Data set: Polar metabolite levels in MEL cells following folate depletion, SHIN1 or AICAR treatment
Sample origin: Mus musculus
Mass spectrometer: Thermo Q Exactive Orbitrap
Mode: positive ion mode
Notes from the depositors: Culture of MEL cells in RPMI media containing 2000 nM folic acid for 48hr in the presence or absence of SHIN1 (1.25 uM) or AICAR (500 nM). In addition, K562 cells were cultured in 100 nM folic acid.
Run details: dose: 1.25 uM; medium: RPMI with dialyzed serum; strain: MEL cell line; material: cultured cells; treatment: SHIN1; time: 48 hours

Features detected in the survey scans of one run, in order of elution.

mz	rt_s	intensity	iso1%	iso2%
443.277	128	8.4e5	-	-
453.136	128	2.7e5	-	-
432.281	129	1.9e6	20	-
343.295	129	1.8e6	25	-
237.060	129	1.2e6	-	-
198.040	129	1.1e6	-	-
452.121	129	9.4e5	-	-
242.175	129	8.9e5	-	-
82.956	129	8.4e5	-	-
154.050	129	7.5e5	-	-
816.642	129	7.2e5	-	-
301.285	129	7.2e5	-	-
343.114	129	7.1e5	-	-
212.067	129	6.3e5	-	-
195.040	129	6.0e5	-	-
168.029	129	5.9e5	-	-
760.513	129	5.5e5	-	-
512.336	129	5.3e5	13	-
560.328	129	5.1e5	-	-
188.092	129	4.4e5	-	-
472.276	129	4.3e5	-	-
194.045	129	4.2e5	-	-
705.583	129	4.0e5	-	-
440.277	129	3.9e5	-	-
371.228	129	3.2e5	-	-
451.124	129	2.7e5	-	-
484.147	129	2.7e5	-	-
301.293	129	2.6e5	-	-
286.274	129	2.5e5	-	-
471.308	129	2.5e5	-	-
336.129	129	1.2e6	-	-
303.123	129	4.3e5	-	-
229.034	131	1.7e6	-	-
241.118	131	1.0e6	-	-
258.133	131	8.7e5	-	-
225.196	131	7.7e5	-	-
266.173	131	6.1e5	-	-
331.109	131	5.8e5	-	-
706.572	131	5.7e5	-	-
776.641	131	5.5e5	-	-
